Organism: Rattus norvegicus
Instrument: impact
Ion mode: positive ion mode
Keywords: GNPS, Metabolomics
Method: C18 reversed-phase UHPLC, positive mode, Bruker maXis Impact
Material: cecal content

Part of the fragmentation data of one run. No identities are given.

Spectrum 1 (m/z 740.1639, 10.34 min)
740.161:100 738.494:21 737.490:61 737.134:24 736.812:36 736.466:38 723.489:16 679.448:14 665.436:14 505.325:16 491.313:14 467.305:16 460.299:16 233.171:32 175.131:27 157.119:27 133.084:23 117.088:63 115.072:29 108.084:14 99.078:26 87.042:15

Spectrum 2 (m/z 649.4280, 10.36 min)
649.429:100 647.421:5 623.389:6 621.406:7 563.372:6 505.328:7 497.314:5 449.270:4 448.292:5 447.284:10 439.266:6 410.253:6 409.260:4 391.225:4 389.244:8 381.229:6 380.238:7 351.221:5 333.185:5 175.129:7 117.088:13 99.077:4

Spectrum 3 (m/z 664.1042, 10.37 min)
664.103:100 621.405:7 563.369:9 505.326:13 467.303:5 461.282:6 447.285:11 433.265:8 432.266:10 403.255:6 389.244:12 380.241:7 319.165:6 284.809:7 233.169:5 186.120:7 177.112:6 175.131:7 157.119:6 151.082:6 117.089:10 99.079:8

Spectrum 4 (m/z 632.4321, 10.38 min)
629.739:17 621.409:22 617.461:36 616.464:100 563.368:31 505.328:37 477.293:15 475.300:23 447.286:40 446.277:22 417.259:16 405.238:22 389.245:39 313.193:16 233.173:16 175.129:41 157.119:31 157.099:18 133.084:21 117.089:28 99.079:15 87.043:21

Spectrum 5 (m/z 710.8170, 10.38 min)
708.123:38 707.800:97 707.462:100 707.136:51 623.386:41 593.377:46 565.345:40 563.371:37 555.361:38 477.298:40 419.259:40 405.237:38 323.197:37 233.167:47 175.130:59 157.119:80 133.083:50 117.088:99 115.073:47 108.085:42 99.079:60 87.042:34

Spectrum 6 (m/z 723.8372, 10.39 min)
722.134:75 721.800:100 721.463:86 679.449:32 621.405:32 563.365:41 525.349:28 505.329:51 467.303:40 448.289:25 447.278:33 438.783:22 438.280:23 389.241:24 177.109:23 175.130:66 157.119:34 157.099:22 117.089:71 115.072:28 99.078:34 87.042:41

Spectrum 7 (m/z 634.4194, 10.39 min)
634.417:100 631.906:3 631.652:3 631.479:3 631.397:5 621.403:4 617.473:9 616.464:16 579.366:5 563.373:5 506.329:3 505.318:5 467.297:3 463.290:4 447.283:5 405.239:6 389.244:6 388.236:5 331.206:5 175.128:5 117.089:8 115.073:5

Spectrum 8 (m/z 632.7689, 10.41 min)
621.412:27 617.466:41 616.461:100 579.365:23 563.372:30 505.326:32 463.283:31 448.291:18 447.285:46 438.781:18 438.283:21 433.274:17 409.258:21 405.239:22 389.247:35 347.196:20 233.170:22 175.128:31 157.121:31 117.089:31 115.073:18 99.077:17

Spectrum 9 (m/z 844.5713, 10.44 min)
844.570:100 795.534:4 790.850:5 790.514:5 790.182:6 737.485:5 679.445:8 621.411:7 564.376:4 563.367:8 506.332:4 505.328:8 447.285:10 389.246:11 233.169:3 215.142:5 186.121:5 175.128:5 157.120:3 157.101:4 117.089:9 87.043:4

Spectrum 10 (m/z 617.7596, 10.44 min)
615.569:23 563.365:13 558.005:42 539.997:100 505.322:13 482.310:9 477.985:42 477.296:8 475.984:22 455.980:19 447.282:13 415.965:13 413.964:11 393.968:18 389.246:18 351.952:10 331.944:10 289.940:8 287.946:8 233.169:10 117.089:9 99.078:9

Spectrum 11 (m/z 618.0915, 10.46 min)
616.571:8 615.573:10 593.380:6 563.366:8 558.008:31 541.000:8 539.997:100 505.325:7 477.983:34 477.296:8 475.985:15 455.978:15 453.286:13 447.286:13 415.966:12 413.973:12 393.967:15 389.248:8 353.949:6 351.955:6 331.946:8 117.090:12

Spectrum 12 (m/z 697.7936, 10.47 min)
697.791:100 695.437:3 665.436:4 621.401:4 609.376:3 549.351:3 512.318:3 505.328:3 477.295:4 447.283:6 438.280:3 433.269:6 419.256:3 233.170:3 190.898:7 175.130:7 157.118:4 133.081:3 117.088:7 99.077:3 89.058:4 81.030:3

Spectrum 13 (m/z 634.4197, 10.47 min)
634.418:100 632.489:5 631.401:3 621.415:5 618.468:7 617.466:19 616.464:43 564.374:3 563.362:5 505.331:5 504.324:3 475.298:3 463.281:6 447.283:4 446.779:3 417.254:3 409.254:3 405.239:4 389.243:4 313.192:5 191.125:3 175.129:5

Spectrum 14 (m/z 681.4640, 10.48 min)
679.445:65 679.185:56 678.931:46 678.777:49 678.445:99 678.106:70 621.415:52 535.337:66 505.332:57 463.275:45 453.285:38 446.281:39 417.255:37 405.240:48 361.207:36 347.196:36 190.896:46 175.128:74 157.118:50 117.088:100 115.072:38 89.057:36

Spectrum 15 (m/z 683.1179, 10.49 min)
683.116:100 679.441:3 667.409:3 651.419:3 548.348:3 535.329:3 489.813:3 475.300:4 447.286:4 446.282:4 433.265:4 389.245:4 233.171:4 190.899:7 175.129:4 157.119:7 133.083:3 117.088:6 115.074:4 99.078:4 89.057:4 87.043:3

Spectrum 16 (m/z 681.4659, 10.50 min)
679.450:100 679.193:40 678.439:94 678.110:49 665.440:41 623.386:42 621.410:62 563.366:51 491.308:46 489.315:39 477.294:40 447.283:87 419.254:41 405.242:42 233.168:55 190.898:71 175.130:72 157.121:59 133.085:48 117.089:91 115.073:42 99.079:56

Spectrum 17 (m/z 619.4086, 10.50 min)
619.409:100 563.366:4 559.014:5 558.007:31 541.001:7 539.997:81 535.333:4 505.331:6 477.983:26 475.986:18 457.975:4 455.981:12 447.287:7 419.259:4 415.965:13 413.967:9 393.962:15 389.244:5 373.961:5 353.949:4 331.949:8 117.090:4

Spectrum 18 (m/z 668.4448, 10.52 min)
668.441:100 665.430:4 651.421:3 623.393:3 563.368:4 535.340:3 521.319:3 505.331:4 491.312:3 489.317:3 477.293:3 447.287:4 439.271:3 424.265:3 419.253:4 395.241:3 361.210:4 347.199:3 177.108:4 157.119:6 117.088:10 99.078:5

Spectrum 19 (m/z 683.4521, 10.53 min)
683.452:100 679.445:6 667.417:4 665.426:5 622.411:4 621.409:8 563.372:5 519.324:4 505.327:10 490.309:8 461.287:4 447.283:9 438.283:6 432.263:6 389.245:5 190.899:8 175.128:7 157.119:6 151.082:4 133.082:6 117.089:6 99.078:5

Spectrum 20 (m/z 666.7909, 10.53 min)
664.107:39 663.769:76 663.438:100 637.405:53 621.409:56 593.374:59 563.367:58 505.324:45 497.318:52 453.291:41 447.283:63 433.268:45 389.242:70 233.169:42 175.129:100 157.117:69 133.082:53 117.089:92 115.074:66 99.078:57 89.058:39 87.042:62

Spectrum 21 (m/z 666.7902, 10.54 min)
664.102:40 663.769:74 663.433:60 637.403:41 563.369:71 549.350:43 505.326:74 477.294:42 447.286:67 433.267:47 419.256:40 417.258:60 389.249:43 373.234:43 361.212:39 284.810:51 175.129:72 157.119:65 133.083:50 117.089:100 115.073:52 99.079:41

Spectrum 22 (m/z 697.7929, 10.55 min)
697.793:100 679.450:5 653.402:4 621.411:4 564.365:3 563.365:6 505.328:8 479.272:4 467.303:4 454.275:4 447.286:5 421.238:3 396.237:4 389.245:6 367.217:5 363.190:5 190.899:7 175.131:6 173.095:5 133.084:4 117.088:9 87.043:4

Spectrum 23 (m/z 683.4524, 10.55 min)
683.450:100 679.446:6 621.408:7 563.364:6 519.328:6 505.326:7 461.284:8 447.288:10 438.285:5 435.249:5 433.275:5 409.259:6 389.247:7 380.237:5 377.211:5 374.222:5 190.898:9 175.131:7 151.083:8 133.083:8 117.089:9 99.078:6

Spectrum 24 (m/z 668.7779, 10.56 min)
668.776:100 667.186:4 623.380:5 621.417:4 565.352:5 563.368:10 549.348:5 526.833:4 507.305:4 468.291:6 467.307:8 447.288:12 446.272:4 439.271:5 433.267:5 389.246:6 381.228:5 375.227:5 371.233:6 175.130:6 157.118:5 117.089:11

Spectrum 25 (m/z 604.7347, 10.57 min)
604.732:100 602.520:3 601.531:3 601.478:3 563.364:4 549.344:4 505.328:5 492.319:3 489.316:4 460.796:3 448.292:3 447.280:6 433.266:4 431.274:5 409.263:4 389.245:6 375.228:4 373.732:3 373.233:5 175.130:5 117.087:4 115.074:4

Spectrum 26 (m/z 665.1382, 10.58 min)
663.433:42 663.094:60 621.407:31 565.341:28 563.364:39 549.352:23 526.328:28 507.310:24 505.329:82 468.293:24 449.259:24 447.289:30 439.270:24 417.259:25 391.226:25 389.242:41 381.228:26 233.172:28 175.130:60 157.119:30 117.089:100 99.077:30

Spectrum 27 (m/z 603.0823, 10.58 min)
601.524:70 549.347:69 505.323:70 496.329:33 491.310:37 467.798:40 447.285:100 434.272:36 433.265:51 402.254:53 389.238:43 380.239:67 375.230:69 371.238:43 331.194:48 313.196:52 175.131:40 138.086:38 121.064:39 117.086:45 99.079:46

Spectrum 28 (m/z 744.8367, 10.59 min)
742.155:38 741.822:72 741.486:100 741.145:74 740.825:45 739.469:24 679.454:27 639.392:24 565.349:27 505.320:27 454.282:27 453.284:29 439.274:27 349.174:24 190.900:26 177.107:36 175.129:62 157.117:27 133.081:32 117.088:52 99.077:23 87.043:31

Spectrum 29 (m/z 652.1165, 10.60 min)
637.408:41 621.411:50 579.364:54 563.374:44 505.328:77 463.281:62 447.285:70 446.781:43 446.282:43 433.270:35 419.256:36 409.261:39 405.237:42 389.245:60 388.236:48 233.170:46 175.130:65 157.119:40 133.084:50 117.088:100 99.078:40 81.030:47

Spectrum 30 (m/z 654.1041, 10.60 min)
654.100:100 651.428:4 637.407:4 621.402:5 563.367:5 505.325:5 504.825:5 467.302:5 463.285:6 447.290:4 419.256:5 417.264:7 405.241:4 389.241:8 380.240:4 371.236:4 347.199:5 331.201:5 175.130:7 157.118:5 117.089:9 99.078:4

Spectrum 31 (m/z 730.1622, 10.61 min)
727.818:21 727.478:33 727.142:54 726.814:86 726.487:100 726.150:20 621.403:17 526.341:18 493.291:17 477.297:19 454.278:17 419.260:18 395.243:17 233.172:20 175.133:20 157.120:19 151.084:17 133.083:25 117.089:64 115.071:19 99.078:19 89.057:18

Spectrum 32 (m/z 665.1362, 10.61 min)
663.436:73 663.094:64 662.762:88 623.392:44 621.410:52 565.346:34 563.370:34 526.337:35 507.307:35 505.330:56 447.283:83 439.271:49 438.279:35 409.256:53 391.223:47 389.243:56 381.234:37 380.240:39 331.204:39 175.130:70 117.089:100 115.073:49

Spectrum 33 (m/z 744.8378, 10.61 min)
741.813:66 741.481:100 741.152:72 737.491:27 726.162:22 723.473:34 709.463:25 679.444:38 621.397:27 607.404:27 446.279:23 433.274:29 233.171:31 177.111:37 175.129:54 157.120:43 133.084:40 117.089:66 115.072:42 108.085:30 99.081:34 87.044:33

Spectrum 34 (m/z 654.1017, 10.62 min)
654.100:100 637.398:5 621.412:7 579.366:7 563.370:10 505.328:10 463.278:6 453.286:5 447.286:13 446.279:7 438.787:5 438.281:7 424.266:4 417.258:7 409.257:6 405.234:6 389.244:10 313.193:7 175.129:7 157.117:4 133.083:4 117.090:9

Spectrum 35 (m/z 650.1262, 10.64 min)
637.405:58 621.411:59 579.363:46 563.370:47 505.325:98 504.320:37 475.298:39 463.278:37 447.285:54 446.280:51 438.282:56 417.256:50 409.255:52 405.242:58 389.244:71 233.171:49 175.128:64 157.119:41 133.083:38 117.089:100 115.074:36 87.043:38

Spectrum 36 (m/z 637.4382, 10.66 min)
635.417:68 634.904:41 634.414:79 621.413:74 593.370:39 563.370:61 535.335:49 505.329:93 477.290:40 467.305:42 453.290:45 447.285:75 419.252:56 409.267:50 395.242:44 389.246:82 233.169:40 175.131:80 157.118:47 117.089:100 108.084:62 99.080:47

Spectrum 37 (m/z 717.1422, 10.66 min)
717.139:100 679.443:3 621.406:5 563.367:5 525.848:3 505.329:8 496.324:6 467.296:4 447.285:6 446.278:4 438.279:3 424.266:3 389.242:5 375.229:3 313.192:4 233.173:5 175.129:6 157.121:3 117.090:12 115.073:3 108.084:4 87.041:4

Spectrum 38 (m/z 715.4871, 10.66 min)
712.802:60 712.462:91 712.128:100 711.798:53 679.451:46 651.421:39 621.410:38 565.352:40 563.368:46 535.334:37 505.325:46 468.293:48 463.284:42 447.284:73 389.243:62 233.169:56 175.129:90 157.123:45 133.084:58 117.088:92 115.073:51 99.079:51

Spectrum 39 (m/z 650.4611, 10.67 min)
648.756:55 648.421:56 648.088:74 637.408:62 621.405:62 563.364:91 521.326:56 505.332:85 504.321:48 475.293:53 447.286:92 446.279:56 438.278:60 417.253:49 405.240:53 389.246:56 388.238:54 175.130:56 157.117:51 117.088:100 115.073:44 99.079:64

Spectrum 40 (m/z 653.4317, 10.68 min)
653.431:100 637.403:4 621.412:6 579.364:4 563.371:4 521.320:3 505.326:6 504.327:3 496.319:3 475.300:3 463.279:4 447.287:7 446.278:3 417.759:3 417.258:4 409.262:3 405.242:4 389.245:5 347.200:3 175.130:7 117.090:5 115.073:3

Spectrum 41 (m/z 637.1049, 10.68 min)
635.155:43 634.424:58 621.410:69 593.377:48 563.366:41 535.340:77 505.325:89 482.308:52 477.295:47 453.287:48 447.284:100 438.284:48 424.270:56 419.252:57 395.247:43 389.245:59 361.219:53 313.194:38 175.130:63 157.120:42 117.090:55 115.073:40

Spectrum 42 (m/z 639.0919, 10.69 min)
639.091:100 621.414:4 563.367:4 535.336:3 505.332:5 482.803:2 482.304:3 477.294:3 467.307:3 453.790:3 453.285:3 447.287:6 424.268:4 419.255:4 395.245:3 389.240:5 380.243:3 361.216:3 175.128:3 172.105:3 117.089:5 99.078:3

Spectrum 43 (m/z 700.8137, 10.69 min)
698.454:57 698.130:85 697.792:100 697.455:65 651.418:28 637.403:30 607.400:28 535.339:26 505.329:26 491.308:31 475.297:30 424.266:39 419.250:25 417.259:35 405.240:30 361.210:35 233.170:28 175.130:86 133.084:28 117.087:55 115.072:30 99.078:26

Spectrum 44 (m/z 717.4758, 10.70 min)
717.473:100 711.437:4 679.448:7 621.409:5 563.365:6 505.329:8 496.319:4 467.295:6 447.285:8 438.283:7 432.263:4 409.261:7 389.245:7 380.237:5 313.193:5 233.171:7 175.130:7 157.118:7 117.089:14 115.075:4 108.084:5 99.078:5

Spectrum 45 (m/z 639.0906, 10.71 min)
639.091:100 621.407:5 563.367:5 535.341:2 505.326:6 477.292:3 460.292:2 453.283:3 447.285:6 438.282:2 424.263:3 419.255:4 395.247:3 389.244:5 361.216:3 357.219:2 313.194:2 175.128:3 157.117:3 117.089:5 99.079:3 87.043:3

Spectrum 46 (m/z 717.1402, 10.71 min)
717.140:100 679.448:5 653.400:3 621.403:5 563.370:6 505.327:7 483.303:3 467.294:3 454.276:4 447.284:7 438.777:4 438.280:6 409.262:4 389.245:5 380.242:4 363.193:3 313.195:3 175.130:7 157.119:5 133.083:4 117.089:9 99.080:3

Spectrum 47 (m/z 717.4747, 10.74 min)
717.474:100 711.441:5 680.455:5 679.449:10 621.411:10 563.371:11 525.338:7 512.316:5 505.329:10 496.328:5 454.280:6 447.287:10 438.284:8 409.264:5 389.244:6 313.191:5 233.171:6 186.123:5 175.130:9 157.117:6 117.088:9 99.079:5

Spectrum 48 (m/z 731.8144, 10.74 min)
731.813:100 679.448:8 622.405:4 621.395:8 563.365:7 506.328:4 505.323:9 447.273:9 402.251:5 389.234:6 380.246:4 360.204:5 331.198:4 186.121:5 175.129:13 157.121:7 157.100:3 144.077:4 117.088:6 99.079:5 89.057:4 87.044:4

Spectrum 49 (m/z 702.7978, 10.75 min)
702.797:100 679.458:4 621.405:5 563.367:5 549.352:4 505.322:5 491.312:5 461.281:6 447.290:6 433.264:4 419.255:5 409.260:5 403.245:6 395.245:5 389.242:5 380.239:5 175.130:7 157.122:5 133.085:5 117.089:9 115.074:5 99.079:7

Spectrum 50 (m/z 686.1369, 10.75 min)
683.786:22 683.443:58 683.114:59 682.941:21 682.785:27 679.452:20 665.434:29 621.410:24 521.333:20 505.324:22 477.301:35 449.263:26 419.250:28 405.242:25 208.909:19 190.899:100 175.131:36 157.120:28 133.083:40 117.088:44 115.074:28 99.078:24

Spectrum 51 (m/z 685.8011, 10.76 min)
683.458:53 683.114:82 682.786:85 681.431:32 665.428:39 565.351:30 563.368:45 497.312:33 477.297:40 468.294:41 447.285:50 439.272:37 419.255:39 391.223:33 389.242:34 373.232:31 233.169:39 190.898:100 175.129:59 117.088:76 115.073:38 87.044:36

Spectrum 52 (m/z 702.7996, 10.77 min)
702.798:100 679.455:5 621.414:7 563.369:5 519.323:5 505.329:7 491.310:4 490.305:7 461.285:5 447.283:7 435.250:5 432.264:4 409.262:4 403.244:4 377.206:4 319.164:4 175.127:4 157.117:4 151.081:4 133.082:4 117.089:6 99.078:4

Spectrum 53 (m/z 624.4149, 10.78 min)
624.415:19 622.020:100 558.006:4 539.999:11 477.982:5 475.986:2 393.964:2

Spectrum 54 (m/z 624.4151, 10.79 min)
624.415:24 622.019:100 558.007:4 539.997:11 477.981:5 475.989:2 455.979:2 393.962:3

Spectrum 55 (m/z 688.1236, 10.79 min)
688.122:100 679.454:5 621.411:6 563.370:4 526.336:4 497.312:4 475.299:4 468.288:4 449.265:4 447.285:6 439.272:5 438.282:5 410.253:4 409.260:6 405.243:4 391.222:4 389.249:5 381.224:5 371.234:4 190.898:10 175.129:7 117.090:5

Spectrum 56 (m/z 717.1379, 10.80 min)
717.139:100 679.452:9 653.404:4 621.403:5 563.370:7 512.317:6 505.326:9 467.300:5 454.277:4 447.287:10 438.283:6 425.256:6 389.246:7 380.244:5 313.194:5 233.170:4 186.121:5 175.128:7 117.088:9 115.073:5 99.078:6 89.057:4

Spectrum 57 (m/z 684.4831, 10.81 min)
682.779:78 682.441:77 682.112:45 681.699:68 681.434:77 679.450:73 621.409:86 563.367:66 505.326:72 468.298:61 449.270:44 447.283:89 439.272:59 410.251:44 409.260:55 389.246:65 233.169:59 190.898:69 175.130:92 157.120:43 117.088:100 115.073:56

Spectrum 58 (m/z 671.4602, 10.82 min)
668.441:95 668.099:49 651.420:45 637.407:55 621.411:69 563.367:78 521.321:46 505.327:59 504.325:69 475.295:53 453.283:53 447.288:100 405.241:61 389.242:100 380.241:53 347.199:46 175.130:96 157.119:45 133.081:46 117.088:59 115.072:52 99.078:49

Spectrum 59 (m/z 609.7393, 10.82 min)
609.739:100 563.367:7 505.330:7 496.827:3 496.325:2 467.295:2 448.295:3 447.281:8 438.283:5 389.241:6 380.743:3 380.239:4 371.234:3 351.221:3 331.201:4 313.193:3 310.304:3 233.169:3 186.120:3 175.126:2 157.100:4 117.089:4

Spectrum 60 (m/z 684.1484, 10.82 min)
682.443:59 682.105:58 681.432:58 679.450:57 623.389:44 621.408:42 563.367:52 505.328:49 497.312:40 447.288:63 439.271:54 410.254:58 391.222:57 389.245:38 313.194:46 233.170:45 190.898:78 175.129:60 157.121:46 133.084:46 117.089:100 99.080:53

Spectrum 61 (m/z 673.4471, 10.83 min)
673.448:100 671.428:3 665.433:3 651.414:4 637.406:4 563.366:6 505.327:6 504.316:4 475.297:5 463.281:4 447.283:5 446.781:4 446.285:5 438.281:5 419.251:4 402.255:4 389.242:4 380.244:3 186.120:4 175.130:6 133.083:4 117.089:6

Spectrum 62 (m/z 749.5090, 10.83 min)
747.155:67 746.821:67 746.485:100 746.162:67 745.817:60 725.823:33 725.480:33 695.448:26 681.424:27 606.388:27 593.371:25 439.273:46 405.241:32 389.235:24 233.171:40 190.900:24 175.129:75 157.118:25 151.080:26 133.084:41 117.090:68 99.079:26

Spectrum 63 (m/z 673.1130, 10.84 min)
673.113:100 637.400:3 621.410:3 579.363:3 563.368:3 505.326:3 504.819:3 504.320:2 475.298:3 467.297:3 463.280:2 447.289:4 438.284:3 417.257:3 409.261:3 405.241:4 389.244:5 347.200:3 233.171:2 175.129:3 157.120:2 117.088:6
